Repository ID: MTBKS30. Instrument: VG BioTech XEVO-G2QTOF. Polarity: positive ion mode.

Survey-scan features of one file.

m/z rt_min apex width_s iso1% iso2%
104.109 9.29 2.2e2 4 - -
522.345 9.30 1.0e2 5 - -
502.331 9.30 1.1e2 3 - -
522.331 9.30 7.6e1 4 - -
185.080 9.30 6.8e1 3 - -
184.073 9.31 8.4e2 4 - -
104.106 9.31 3.4e2 4 - -
124.998 9.31 5.4e1 4 - -
520.338 9.34 1.5e3 4 24 -
86.096 9.34 6.3e1 3 - -
520.344 9.34 1.5e3 4 - -
184.074 9.35 6.9e2 2 - -
521.350 9.35 4.0e2 3 - -
502.345 9.36 4.3e1 1 - -
185.075 9.36 6.1e1 2 - -
104.112 9.37 7.1e1 3 - -
267.266 10.86 5.4e1 2 - -
623.274 11.11 4.0e2 2 - -
460.228 11.17 3.1e2 2 - -
433.238 11.17 1.3e2 4 - -
564.242 11.17 6.6e1 2 - -
505.269 11.17 6.2e1 3 - -
462.228 11.17 4.1e1 5 - -
593.278 11.19 1.3e4 4 39 -
533.255 11.19 1.6e3 2 - -
592.279 11.19 5.0e2 5 - -
533.268 11.23 2.4e2 3 - -
592.303 11.24 4.9e1 4 - -
533.344 11.30 1.0e2 3 - -
531.344 11.31 1.0e3 3 - -
606.289 11.39 2.8e2 3 - -
607.292 11.40 6.8e3 3 39 -
548.255 11.40 2.0e2 2 - -
547.272 11.41 9.0e2 3 50 -
461.241 11.42 1.1e2 3 - -
606.319 11.42 3.9e1 3 - -
459.207 11.43 5.9e1 3 - -
101.073 11.63 4.8e1 8 - -
142.126 11.64 1.9e2 4 - -
142.117 11.68 1.9e2 11 - -
111.081 11.69 6.6e1 5 - -
142.127 12.03 7.0e1 7 - -
142.121 12.31 2.0e2 8 - -
101.072 12.46 4.6e1 7 - -
142.126 12.58 1.2e2 6 - -
103.956 12.59 4.0e1 5 - -
142.122 12.74 3.5e2 6 - -
97.968 13.23 8.9e1 10 - -
97.966 13.57 6.4e1 1 - -
97.969 14.63 4.0e1 6 - -
